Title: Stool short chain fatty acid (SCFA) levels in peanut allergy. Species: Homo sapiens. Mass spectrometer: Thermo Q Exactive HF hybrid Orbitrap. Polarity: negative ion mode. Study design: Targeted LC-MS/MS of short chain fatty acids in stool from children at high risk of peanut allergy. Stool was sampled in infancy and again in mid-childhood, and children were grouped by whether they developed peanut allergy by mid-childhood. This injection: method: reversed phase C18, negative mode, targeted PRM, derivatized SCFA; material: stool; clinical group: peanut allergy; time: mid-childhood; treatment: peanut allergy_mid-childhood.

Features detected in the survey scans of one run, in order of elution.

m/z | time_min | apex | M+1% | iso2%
180.930 | 10.19 | 7.7e3 | - | -
256.192 | 10.19 | 5.1e3 | - | -
239.015 | 10.19 | 5.1e3 | - | -
423.287 | 10.20 | 1.3e4 | - | -
164.836 | 10.20 | 7.7e3 | - | -
212.020 | 10.20 | 5.6e3 | - | -
410.813 | 10.20 | 5.1e3 | - | -
163.039 | 10.20 | 4.9e3 | - | -
440.278 | 10.20 | 6.9e3 | - | -
354.897 | 10.21 | 6.1e3 | - | -
443.097 | 10.21 | 6.0e3 | - | -
181.016 | 10.21 | 9.8e3 | - | -
269.053 | 10.21 | 7.5e3 | - | -
323.939 | 10.21 | 5.8e3 | - | -
183.913 | 10.21 | 5.3e3 | - | -
183.927 | 10.22 | 5.5e3 | - | -
298.875 | 10.22 | 5.1e3 | - | -
352.873 | 10.23 | 6.0e3 | - | -
284.933 | 10.23 | 5.3e3 | - | -
420.157 | 10.24 | 1.3e4 | - | -
205.087 | 10.24 | 1.0e4 | - | -
180.929 | 10.24 | 9.8e3 | - | -
480.273 | 10.24 | 8.2e3 | - | -
235.861 | 10.25 | 1.4e4 | - | -
174.998 | 10.25 | 1.2e4 | - | -
235.992 | 10.25 | 8.4e3 | - | -
181.017 | 10.25 | 5.2e3 | - | -
188.951 | 10.25 | 9.7e3 | - | -
161.035 | 10.26 | 1.5e4 | - | -
338.192 | 10.26 | 8.5e3 | - | -
181.926 | 10.26 | 5.3e3 | - | -
423.287 | 10.26 | 1.1e4 | - | -
246.887 | 10.26 | 5.2e3 | - | -
362.942 | 10.27 | 6.3e3 | - | -
265.911 | 10.27 | 5.1e3 | - | -
411.882 | 10.27 | 5.0e3 | - | -
217.963 | 10.28 | 1.0e4 | - | -
174.996 | 10.28 | 1.8e4 | - | -
259.920 | 10.28 | 6.2e3 | - | -
288.915 | 10.28 | 5.0e3 | - | -
318.093 | 10.29 | 2.0e4 | - | -
235.990 | 10.29 | 1.4e4 | - | -
381.089 | 10.29 | 8.3e3 | - | -
379.235 | 10.29 | 5.7e3 | - | -
308.126 | 10.29 | 7.1e3 | - | -
415.868 | 10.30 | 6.0e3 | - | -
300.920 | 10.30 | 5.8e3 | - | -
201.895 | 10.30 | 5.1e3 | - | -
315.074 | 10.30 | 9.4e3 | - | -
232.764 | 10.30 | 5.2e3 | - | -
323.116 | 10.31 | 1.8e4 | - | -
386.112 | 10.31 | 6.2e3 | - | -
215.010 | 10.33 | 1.4e4 | - | -
343.894 | 10.33 | 6.1e3 | - | -
241.145 | 10.33 | 6.0e3 | - | -
317.893 | 10.33 | 5.0e3 | - | -
174.997 | 10.34 | 2.0e4 | - | -
235.990 | 10.34 | 1.4e4 | - | -
181.016 | 10.34 | 9.2e3 | - | -
226.901 | 10.34 | 5.8e3 | - | -
243.011 | 10.34 | 5.1e3 | - | -
309.871 | 10.34 | 5.5e3 | - | -
210.930 | 10.35 | 5.4e3 | - | -
197.923 | 10.35 | 4.9e3 | - | -
215.051 | 10.36 | 2.6e4 | - | -
327.218 | 10.36 | 1.1e4 | - | -
339.912 | 10.36 | 8.8e3 | - | -
168.906 | 10.36 | 6.0e3 | - | -
401.883 | 10.37 | 5.4e3 | - | -
329.234 | 10.37 | 7.3e3 | - | -
261.920 | 10.37 | 5.1e3 | - | -
173.118 | 10.37 | 1.7e4 | - | -
217.145 | 10.37 | 9.4e3 | - | -
261.189 | 10.38 | 6.3e3 | - | -
442.076 | 10.38 | 5.6e3 | - | -
216.055 | 10.38 | 5.1e3 | - | -
180.929 | 10.38 | 9.2e3 | - | -
199.134 | 10.38 | 7.6e3 | - | -
210.930 | 10.38 | 5.8e3 | - | -
379.081 | 10.39 | 1.2e4 | - | -
162.982 | 10.39 | 5.7e3 | - | -
174.914 | 10.39 | 1.9e4 | - | -
250.047 | 10.39 | 8.2e3 | - | -
392.870 | 10.39 | 5.3e3 | - | -
207.878 | 10.39 | 5.2e3 | - | -
285.208 | 10.39 | 5.1e3 | - | -
339.912 | 10.40 | 7.5e3 | - | -
325.149 | 10.40 | 8.7e3 | - | -
366.888 | 10.40 | 5.5e3 | - | -
323.939 | 10.42 | 5.1e3 | - | -
183.913 | 10.42 | 5.3e3 | - | -
226.900 | 10.43 | 5.8e3 | - | -
235.864 | 10.43 | 9.9e3 | - | -
327.218 | 10.43 | 9.7e3 | - | -
180.931 | 10.43 | 6.6e3 | - | -
168.906 | 10.44 | 5.7e3 | - | -
180.813 | 10.44 | 5.2e3 | - | -
484.221 | 10.45 | 1.0e4 | - | -
235.990 | 10.45 | 1.4e4 | - | -
181.016 | 10.45 | 9.7e3 | - | -
221.082 | 10.45 | 8.7e3 | - | -
364.879 | 10.45 | 5.0e3 | - | -
313.149 | 10.46 | 8.6e3 | - | -
397.117 | 10.46 | 8.2e3 | - | -
447.128 | 10.46 | 9.7e3 | - | -
354.958 | 10.46 | 6.7e3 | - | -
180.812 | 10.47 | 6.8e3 | - | -
188.951 | 10.47 | 7.1e3 | - | -
174.914 | 10.48 | 1.9e4 | - | -
354.897 | 10.48 | 5.1e3 | - | -
339.912 | 10.48 | 8.7e3 | - | -
202.961 | 10.48 | 5.2e3 | - | -
287.913 | 10.48 | 5.1e3 | - | -
174.997 | 10.50 | 1.9e4 | - | -
283.102 | 10.50 | 1.6e4 | - | -
316.888 | 10.50 | 5.1e3 | - | -
348.860 | 10.51 | 5.6e3 | - | -
234.158 | 10.51 | 5.0e3 | - | -
339.912 | 10.52 | 9.9e3 | - | -
174.914 | 10.52 | 1.8e4 | - | -
165.931 | 10.53 | 5.0e3 | - | -
364.879 | 10.54 | 5.3e3 | - | -
256.938 | 10.54 | 5.0e3 | - | -
188.951 | 10.54 | 5.4e3 | - | -
210.929 | 10.54 | 5.4e3 | - | -
458.863 | 10.54 | 5.1e3 | - | -
246.052 | 10.54 | 1.0e4 | - | -
171.020 | 10.55 | 5.1e3 | - | -
180.813 | 10.55 | 5.2e3 | - | -
354.896 | 10.56 | 5.2e3 | - | -
457.185 | 10.57 | 1.2e4 | - | -
339.912 | 10.57 | 6.6e3 | - | -
267.887 | 10.57 | 5.3e3 | - | -
300.920 | 10.57 | 5.3e3 | - | -
180.929 | 10.58 | 8.9e3 | - | -
174.914 | 10.58 | 1.8e4 | - | -
290.198 | 10.59 | 1.9e4 | - | -
372.177 | 10.59 | 5.8e3 | - | -
280.939 | 10.59 | 5.4e3 | - | -
162.893 | 10.59 | 5.0e3 | - | -
174.997 | 10.60 | 1.6e4 | - | -
339.912 | 10.60 | 7.4e3 | - | -
247.963 | 10.60 | 5.0e3 | - | -
270.089 | 10.60 | 1.6e4 | - | -
351.125 | 10.61 | 2.1e4 | 23 | -
250.120 | 10.61 | 1.2e4 | - | -
410.879 | 10.61 | 6.1e3 | - | -
305.119 | 10.61 | 9.3e3 | - | -
174.914 | 10.62 | 1.8e4 | - | -
291.201 | 10.62 | 9.4e3 | - | -
295.117 | 10.62 | 5.7e3 | - | -
458.863 | 10.62 | 5.0e3 | - | -
329.234 | 10.63 | 7.4e3 | - | -
297.048 | 10.63 | 5.8e3 | - | -
496.322 | 10.64 | 1.1e4 | - | -
177.952 | 10.64 | 5.8e3 | - | -
475.198 | 10.64 | 5.4e3 | - | -
226.901 | 10.64 | 4.9e3 | - | -
266.910 | 10.64 | 4.9e3 | - | -
339.912 | 10.65 | 7.3e3 | - | -
398.098 | 10.65 | 5.5e3 | - | -
368.137 | 10.65 | 5.3e3 | - | -
330.110 | 10.65 | 5.0e3 | - | -
320.081 | 10.66 | 2.5e4 | 22 | 29
348.104 | 10.66 | 1.1e4 | - | -
181.016 | 10.66 | 8.9e3 | - | -
352.092 | 10.66 | 5.5e3 | - | -
298.875 | 10.66 | 5.0e3 | - | -
225.916 | 10.67 | 5.8e3 | - | -
194.966 | 10.68 | 5.8e3 | - | -
188.951 | 10.69 | 4.9e3 | - | -
218.057 | 10.71 | 6.4e3 | - | -
454.149 | 10.71 | 5.6e3 | - | -
174.996 | 10.72 | 1.8e4 | - | -
235.990 | 10.72 | 1.2e4 | - | -
152.022 | 10.72 | 1.1e4 | - | -
226.970 | 10.72 | 5.6e3 | - | -
255.152 | 10.72 | 1.7e4 | - | -
186.934 | 10.73 | 5.4e3 | - | -
363.877 | 10.73 | 5.2e3 | - | -
267.887 | 10.74 | 5.0e3 | - | -
339.913 | 10.74 | 8.6e3 | - | -
364.114 | 10.74 | 6.3e3 | - | -
444.892 | 10.74 | 5.5e3 | - | -
319.890 | 10.74 | 5.1e3 | - | -
174.914 | 10.75 | 1.9e4 | - | -
235.862 | 10.75 | 1.4e4 | - | -
296.126 | 10.75 | 5.9e3 | - | -
180.813 | 10.75 | 5.8e3 | - | -
288.915 | 10.75 | 5.1e3 | - | -
286.097 | 10.75 | 2.3e4 | 15 | 29
210.929 | 10.75 | 5.1e3 | - | -
241.892 | 10.75 | 5.0e3 | - | -
315.182 | 10.76 | 7.4e3 | - | -
354.897 | 10.77 | 5.9e3 | - | -
228.964 | 10.77 | 5.8e3 | - | -
174.997 | 10.77 | 1.8e4 | - | -
235.991 | 10.77 | 1.2e4 | - | -
181.016 | 10.78 | 9.0e3 | - | -
156.895 | 10.78 | 5.0e3 | - | -
180.812 | 10.78 | 6.6e3 | - | -
168.906 | 10.78 | 6.0e3 | - | -
222.886 | 10.78 | 5.3e3 | - | -
188.951 | 10.79 | 4.9e3 | - | -
226.970 | 10.79 | 5.0e3 | - | -
343.894 | 10.79 | 5.0e3 | - | -
215.010 | 10.81 | 2.2e4 | - | -
188.035 | 10.81 | 8.4e3 | - | -
441.128 | 10.82 | 5.5e3 | - | -
302.925 | 10.83 | 6.4e3 | - | -
343.080 | 10.83 | 1.4e4 | - | -
374.209 | 10.83 | 1.3e4 | - | -
219.923 | 10.83 | 8.0e3 | - | -
437.205 | 10.83 | 5.8e3 | - | -
423.844 | 10.83 | 5.0e3 | - | -
197.923 | 10.84 | 5.2e3 | - | -
174.997 | 10.84 | 1.9e4 | - | -
272.056 | 10.84 | 1.1e4 | - | -
181.016 | 10.84 | 9.4e3 | - | -
339.912 | 10.84 | 9.1e3 | - | -
225.916 | 10.84 | 5.2e3 | - | -
299.064 | 10.85 | 2.5e4 | - | -
336.059 | 10.85 | 1.3e4 | - | -
394.080 | 10.85 | 1.3e4 | - | -
292.896 | 10.85 | 1.0e4 | - | -
259.037 | 10.85 | 8.5e3 | - | -
274.042 | 10.85 | 8.4e3 | - | -
309.040 | 10.85 | 6.3e3 | - | -
272.045 | 10.85 | 2.0e4 | - | -
258.888 | 10.85 | 1.3e4 | - | -
294.893 | 10.85 | 7.0e3 | - | -
300.975 | 10.85 | 5.8e3 | - | -
319.069 | 10.86 | 6.1e3 | - | -
187.134 | 10.86 | 1.6e4 | - | -
351.125 | 10.87 | 8.4e3 | - | -
305.119 | 10.87 | 5.9e3 | - | -
356.230 | 10.87 | 1.7e4 | - | -
278.134 | 10.87 | 7.1e3 | - | -
341.130 | 10.87 | 6.6e3 | - | -
324.140 | 10.88 | 9.9e3 | - | -
274.048 | 10.90 | 6.0e3 | - | -
174.914 | 10.90 | 1.8e4 | - | -
326.855 | 10.90 | 5.4e3 | - | -
339.912 | 10.90 | 9.1e3 | - | -
290.874 | 10.91 | 5.6e3 | - | -
215.010 | 10.93 | 2.0e4 | - | -
265.143 | 10.93 | 1.9e4 | - | -
339.912 | 10.93 | 7.1e3 | - | -
333.137 | 10.93 | 6.2e3 | - | -
411.882 | 10.95 | 5.0e3 | - | -
